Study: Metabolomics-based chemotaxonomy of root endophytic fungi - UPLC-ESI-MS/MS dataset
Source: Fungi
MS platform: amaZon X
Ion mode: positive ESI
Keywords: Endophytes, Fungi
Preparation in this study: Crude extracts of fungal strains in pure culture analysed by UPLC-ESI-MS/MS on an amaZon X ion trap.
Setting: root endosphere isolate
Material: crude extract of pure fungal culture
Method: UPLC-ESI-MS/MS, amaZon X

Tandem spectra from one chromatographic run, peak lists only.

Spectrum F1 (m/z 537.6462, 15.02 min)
mass:197.0649 | intensity:12
mass:213.0798 | intensity:7
mass:255.0966 | intensity:100
mass:256.0674 | intensity:15
mass:491.3925 | intensity:9

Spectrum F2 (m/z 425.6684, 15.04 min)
mass:201.1270 | intensity:10
mass:211.0216 | intensity:11
mass:223.1263 | intensity:14
mass:231.0204 | intensity:19
mass:239.0265 | intensity:10
mass:247.1094 | intensity:22
mass:255.1434 | intensity:24
mass:265.1581 | intensity:12
mass:281.1082 | intensity:13
mass:283.1028 | intensity:15
mass:298.1365 | intensity:10
mass:330.2577 | intensity:13
mass:337.2056 | intensity:12
mass:365.3330 | intensity:11
mass:379.2751 | intensity:11
mass:389.2553 | intensity:49
mass:407.2905 | intensity:100
mass:408.2719 | intensity:34

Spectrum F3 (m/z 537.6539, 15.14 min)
mass:197.0457 | intensity:15
mass:213.0835 | intensity:7
mass:255.1107 | intensity:100
mass:256.1169 | intensity:11

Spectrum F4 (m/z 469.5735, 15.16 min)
mass:283.1441 | intensity:100
mass:299.2021 | intensity:24
mass:312.1212 | intensity:16
mass:320.0045 | intensity:16
mass:321.0977 | intensity:21
mass:325.1957 | intensity:18
mass:337.0688 | intensity:18
mass:339.1686 | intensity:42
mass:370.1445 | intensity:18
mass:378.1432 | intensity:15
mass:413.2673 | intensity:22
mass:420.2652 | intensity:19
mass:433.3333 | intensity:21
mass:450.2185 | intensity:15
mass:450.5013 | intensity:22
mass:451.2635 | intensity:62
mass:452.2591 | intensity:40
mass:467.3953 | intensity:19

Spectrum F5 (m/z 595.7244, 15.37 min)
mass:213.0495 | intensity:3
mass:255.1361 | intensity:30
mass:271.1176 | intensity:15
mass:313.1583 | intensity:100
mass:314.1957 | intensity:15

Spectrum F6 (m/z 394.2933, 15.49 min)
mass:134.0943 | intensity:100
mass:135.1403 | intensity:10
mass:173.0723 | intensity:10
mass:213.1159 | intensity:3
mass:252.1411 | intensity:3
mass:282.1910 | intensity:8
mass:322.2158 | intensity:30
mass:323.2168 | intensity:38
mass:324.2364 | intensity:6

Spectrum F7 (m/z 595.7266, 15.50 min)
mass:212.9876 | intensity:3
mass:255.1197 | intensity:25
mass:271.0945 | intensity:20
mass:313.1304 | intensity:100
mass:314.1519 | intensity:14

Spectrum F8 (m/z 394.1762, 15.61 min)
mass:134.0698 | intensity:25
mass:171.1151 | intensity:4
mass:199.0933 | intensity:7
mass:211.1477 | intensity:10
mass:227.1989 | intensity:4
mass:241.1285 | intensity:4
mass:249.1335 | intensity:4
mass:251.1987 | intensity:9
mass:253.1320 | intensity:7
mass:267.1284 | intensity:19
mass:268.1423 | intensity:100
mass:269.1111 | intensity:34
mass:270.2094 | intensity:7
mass:309.2502 | intensity:5
mass:322.2228 | intensity:10
mass:323.2458 | intensity:11
mass:335.2478 | intensity:9
mass:375.2063 | intensity:5

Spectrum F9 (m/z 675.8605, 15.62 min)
mass:232.1385 | intensity:9
mass:243.0471 | intensity:4
mass:263.1287 | intensity:19
mass:263.9443 | intensity:3
mass:323.2561 | intensity:3
mass:403.1331 | intensity:4
mass:419.1584 | intensity:67
mass:420.0789 | intensity:9
mass:463.2015 | intensity:6
mass:519.2885 | intensity:5
mass:541.3228 | intensity:100
mass:542.3658 | intensity:19
mass:543.0238 | intensity:3
mass:543.3575 | intensity:7
mass:549.3012 | intensity:4
mass:563.2562 | intensity:13
mass:564.2338 | intensity:3
mass:657.3657 | intensity:7

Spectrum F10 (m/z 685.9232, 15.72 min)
mass:196.0220 | intensity:51
mass:212.9907 | intensity:32
mass:300.2407 | intensity:26
mass:389.2719 | intensity:42
mass:404.0562 | intensity:27
mass:406.9598 | intensity:64
mass:428.3031 | intensity:22
mass:429.5182 | intensity:39
mass:430.9280 | intensity:26
mass:458.3342 | intensity:25
mass:515.3102 | intensity:93
mass:615.4128 | intensity:67
mass:616.6156 | intensity:64
mass:641.9904 | intensity:22
mass:649.6780 | intensity:31
mass:665.3344 | intensity:100
mass:666.3351 | intensity:38
mass:666.6171 | intensity:23

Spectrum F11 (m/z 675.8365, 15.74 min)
mass:232.1132 | intensity:19
mass:263.0063 | intensity:16
mass:323.2746 | intensity:30
mass:336.1095 | intensity:97
mass:337.1483 | intensity:29
mass:337.9980 | intensity:16
mass:350.1024 | intensity:50
mass:385.1165 | intensity:21
mass:419.1634 | intensity:81
mass:463.2799 | intensity:18
mass:541.2910 | intensity:100
mass:549.2269 | intensity:80
mass:563.2386 | intensity:97
mass:615.4648 | intensity:25
mass:631.4086 | intensity:28
mass:638.4050 | intensity:33
mass:657.4832 | intensity:31
mass:658.3519 | intensity:16

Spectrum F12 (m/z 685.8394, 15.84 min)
mass:221.1780 | intensity:22
mass:318.1467 | intensity:16
mass:343.2094 | intensity:32
mass:379.0530 | intensity:23
mass:413.2915 | intensity:25
mass:427.3029 | intensity:20
mass:430.3909 | intensity:43
mass:489.3339 | intensity:19
mass:502.3029 | intensity:18
mass:515.1915 | intensity:26
mass:515.4988 | intensity:43
mass:597.2405 | intensity:18
mass:611.5240 | intensity:49
mass:612.2736 | intensity:39
mass:616.5536 | intensity:100
mass:640.3303 | intensity:86
mass:648.4604 | intensity:27
mass:649.4460 | intensity:35

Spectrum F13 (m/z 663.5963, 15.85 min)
mass:336.1316 | intensity:5
mass:495.2850 | intensity:27
mass:496.2401 | intensity:18
mass:497.3091 | intensity:4
mass:549.2522 | intensity:7
mass:550.2733 | intensity:4
mass:551.3018 | intensity:95
mass:552.2698 | intensity:33
mass:553.2677 | intensity:4
mass:607.3382 | intensity:100
mass:608.2865 | intensity:27

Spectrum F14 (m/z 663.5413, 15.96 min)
mass:218.0723 | intensity:5
mass:336.1406 | intensity:28
mass:337.1276 | intensity:4
mass:354.1945 | intensity:4
mass:405.2941 | intensity:6
mass:449.2243 | intensity:12
mass:489.3435 | intensity:17
mass:495.2820 | intensity:41
mass:496.2886 | intensity:20
mass:549.2848 | intensity:41
mass:550.3453 | intensity:7
mass:551.3119 | intensity:93
mass:552.2991 | intensity:30
mass:607.3259 | intensity:100
mass:608.3411 | intensity:30
mass:661.3980 | intensity:3

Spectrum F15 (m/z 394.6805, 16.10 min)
mass:134.0781 | intensity:43
mass:241.0880 | intensity:12
mass:251.1580 | intensity:37
mass:253.2018 | intensity:18
mass:255.1818 | intensity:13
mass:267.2037 | intensity:13
mass:268.1583 | intensity:23
mass:269.1647 | intensity:90
mass:271.1922 | intensity:14
mass:293.1639 | intensity:35
mass:307.1478 | intensity:15
mass:311.1842 | intensity:89
mass:322.1987 | intensity:14
mass:323.2071 | intensity:17
mass:325.1873 | intensity:12
mass:337.3370 | intensity:18
mass:375.3351 | intensity:15
mass:377.2807 | intensity:100

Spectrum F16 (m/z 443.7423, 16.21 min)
mass:173.1185 | intensity:9
mass:185.2161 | intensity:7
mass:206.9282 | intensity:7
mass:226.9892 | intensity:6
mass:261.0900 | intensity:100
mass:262.1199 | intensity:7
mass:306.9290 | intensity:11
mass:308.7644 | intensity:31
mass:323.2023 | intensity:9
mass:343.1827 | intensity:12
mass:383.2664 | intensity:8
mass:399.3548 | intensity:13
mass:409.2535 | intensity:20
mass:425.3383 | intensity:25
mass:426.0230 | intensity:11
mass:427.2443 | intensity:48
mass:428.9287 | intensity:10
mass:441.3284 | intensity:6

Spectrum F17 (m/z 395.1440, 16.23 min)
mass:134.1176 | intensity:100
mass:135.0902 | intensity:13
mass:211.0438 | intensity:14
mass:227.1721 | intensity:18
mass:251.1222 | intensity:14
mass:267.1887 | intensity:12
mass:268.1354 | intensity:43
mass:269.1448 | intensity:65
mass:282.1876 | intensity:21
mass:293.1754 | intensity:19
mass:311.2155 | intensity:33
mass:322.2685 | intensity:22
mass:323.2358 | intensity:40
mass:348.2444 | intensity:19
mass:349.1761 | intensity:12
mass:375.2241 | intensity:19
mass:376.3456 | intensity:13
mass:377.2643 | intensity:35

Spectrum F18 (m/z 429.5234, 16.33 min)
mass:137.0669 | intensity:9
mass:149.0186 | intensity:9
mass:163.0992 | intensity:30
mass:165.0623 | intensity:100
mass:166.0799 | intensity:15
mass:175.0831 | intensity:11
mass:177.0576 | intensity:7
mass:191.0399 | intensity:11
mass:205.0708 | intensity:24
mass:226.8679 | intensity:9
mass:261.1115 | intensity:10
mass:311.2799 | intensity:10
mass:362.8462 | intensity:13
mass:401.2894 | intensity:20
mass:402.4140 | intensity:7
mass:409.2518 | intensity:8
mass:411.3442 | intensity:30
mass:412.3447 | intensity:8

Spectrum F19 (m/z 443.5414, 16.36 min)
mass:227.0092 | intensity:9
mass:261.0584 | intensity:100
mass:267.2682 | intensity:11
mass:271.0207 | intensity:9
mass:277.2205 | intensity:7
mass:295.0162 | intensity:10
mass:301.1732 | intensity:7
mass:306.8061 | intensity:13
mass:308.8212 | intensity:9
mass:315.1321 | intensity:8
mass:373.1066 | intensity:13
mass:397.1320 | intensity:12
mass:399.3501 | intensity:16
mass:407.1670 | intensity:9
mass:416.1632 | intensity:8
mass:425.3031 | intensity:14
mass:427.1363 | intensity:21
mass:427.2891 | intensity:8

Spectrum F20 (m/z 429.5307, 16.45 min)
mass:163.1062 | intensity:22
mass:165.0676 | intensity:72
mass:188.9748 | intensity:19
mass:189.1783 | intensity:21
mass:226.8742 | intensity:85
mass:261.0802 | intensity:100
mass:301.1076 | intensity:33
mass:309.3061 | intensity:62
mass:311.2856 | intensity:57
mass:361.7054 | intensity:21
mass:362.8399 | intensity:91
mass:367.3473 | intensity:25
mass:383.2326 | intensity:28
mass:401.4811 | intensity:19
mass:409.3100 | intensity:25
mass:410.2779 | intensity:21
mass:411.2632 | intensity:54
mass:412.4582 | intensity:22

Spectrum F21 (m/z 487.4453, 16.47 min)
mass:305.1118 | intensity:100
mass:306.1208 | intensity:9
mass:307.1580 | intensity:7
mass:352.8430 | intensity:11
mass:370.2578 | intensity:9
mass:376.3481 | intensity:7
mass:392.1754 | intensity:7
mass:399.2061 | intensity:8
mass:427.3088 | intensity:8
mass:440.2859 | intensity:9
mass:441.2278 | intensity:22
mass:441.3786 | intensity:10
mass:443.2589 | intensity:10
mass:468.2576 | intensity:8
mass:469.2719 | intensity:8
mass:470.2759 | intensity:7
mass:471.2077 | intensity:14
mass:485.3853 | intensity:17

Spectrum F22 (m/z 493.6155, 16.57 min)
mass:269.0970 | intensity:14
mass:381.2507 | intensity:100
mass:382.2393 | intensity:22

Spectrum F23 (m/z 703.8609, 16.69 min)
mass:241.0845 | intensity:4
mass:243.1178 | intensity:7
mass:263.0950 | intensity:13
mass:331.1782 | intensity:6
mass:419.1680 | intensity:58
mass:420.1811 | intensity:7
mass:437.1469 | intensity:4
mass:469.2728 | intensity:11
mass:531.4296 | intensity:4
mass:566.6616 | intensity:4
mass:569.3547 | intensity:100
mass:570.3295 | intensity:20
mass:617.3661 | intensity:5
mass:637.3372 | intensity:3
mass:685.7131 | intensity:13
mass:686.9607 | intensity:5

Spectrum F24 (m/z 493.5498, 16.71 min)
mass:259.1166 | intensity:4
mass:269.1074 | intensity:10
mass:270.1393 | intensity:6
mass:325.7903 | intensity:4
mass:339.2417 | intensity:5
mass:355.1975 | intensity:3
mass:381.2211 | intensity:100
mass:382.3041 | intensity:19
mass:419.3253 | intensity:3
mass:437.2687 | intensity:4
mass:474.2287 | intensity:4
mass:474.5618 | intensity:3

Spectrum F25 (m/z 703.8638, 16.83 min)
mass:232.0690 | intensity:18
mass:284.9867 | intensity:18
mass:350.2207 | intensity:30
mass:419.1151 | intensity:83
mass:430.8619 | intensity:34
mass:441.5224 | intensity:19
mass:453.3031 | intensity:15
mass:503.2204 | intensity:14
mass:529.2473 | intensity:14
mass:531.2856 | intensity:28
mass:537.2931 | intensity:15
mass:566.6779 | intensity:91
mass:569.3101 | intensity:100
mass:570.3512 | intensity:14
mass:634.6732 | intensity:28
mass:656.4299 | intensity:18
mass:685.3732 | intensity:31
mass:695.3698 | intensity:15

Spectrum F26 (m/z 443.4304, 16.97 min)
mass:226.8151 | intensity:11
mass:243.1147 | intensity:8
mass:261.0787 | intensity:100
mass:262.1901 | intensity:14
mass:271.1147 | intensity:8
mass:306.8305 | intensity:16
mass:308.7496 | intensity:24
mass:314.3842 | intensity:12
mass:324.1467 | intensity:9
mass:356.2120 | intensity:10
mass:369.0650 | intensity:11
mass:373.2322 | intensity:12
mass:385.3108 | intensity:9
mass:397.1603 | intensity:10
mass:424.2874 | intensity:11
mass:425.3805 | intensity:13
mass:426.3398 | intensity:12
mass:427.0464 | intensity:9

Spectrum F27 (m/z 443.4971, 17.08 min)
mass:226.9071 | intensity:9
mass:261.0855 | intensity:100
mass:261.9346 | intensity:11
mass:262.1285 | intensity:9
mass:303.1528 | intensity:10
mass:306.8369 | intensity:17
mass:307.7103 | intensity:8
mass:308.8051 | intensity:15
mass:356.1278 | intensity:9
mass:374.3407 | intensity:8
mass:399.1186 | intensity:8
mass:401.1967 | intensity:8
mass:412.3779 | intensity:16
mass:415.2151 | intensity:9
mass:423.2908 | intensity:8
mass:424.1919 | intensity:16
mass:426.0961 | intensity:10
mass:427.2093 | intensity:10

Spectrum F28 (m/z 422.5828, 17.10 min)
mass:134.0771 | intensity:10
mass:148.0692 | intensity:8
mass:195.0748 | intensity:19
mass:239.0672 | intensity:5
mass:322.2568 | intensity:11
mass:336.2273 | intensity:100
mass:337.2781 | intensity:28
mass:338.2411 | intensity:5
mass:350.2535 | intensity:15
mass:351.2432 | intensity:4
mass:364.2783 | intensity:3
mass:377.0466 | intensity:5
mass:377.2672 | intensity:4

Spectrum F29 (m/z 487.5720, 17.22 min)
mass:226.2250 | intensity:8
mass:305.1190 | intensity:100
mass:306.0356 | intensity:11
mass:315.1114 | intensity:8
mass:318.7108 | intensity:9
mass:336.0232 | intensity:7
mass:413.1694 | intensity:7
mass:416.1780 | intensity:7
mass:419.2706 | intensity:7
mass:420.8916 | intensity:8
mass:421.6781 | intensity:8
mass:439.3015 | intensity:9
mass:442.1298 | intensity:7
mass:443.2984 | intensity:13
mass:445.2562 | intensity:10
mass:452.2406 | intensity:7
mass:469.1696 | intensity:9
mass:471.3680 | intensity:8

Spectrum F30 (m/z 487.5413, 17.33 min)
mass:189.0817 | intensity:10
mass:231.1406 | intensity:7
mass:247.1308 | intensity:6
mass:281.0257 | intensity:7
mass:305.1064 | intensity:100
mass:306.1212 | intensity:10
mass:312.2955 | intensity:8
mass:316.3415 | intensity:8
mass:339.1870 | intensity:10
mass:352.8008 | intensity:9
mass:429.2442 | intensity:12
mass:439.3851 | intensity:6
mass:441.2559 | intensity:22
mass:443.2847 | intensity:17
mass:468.1847 | intensity:7
mass:469.1880 | intensity:15
mass:471.3519 | intensity:13
mass:485.3244 | intensity:8
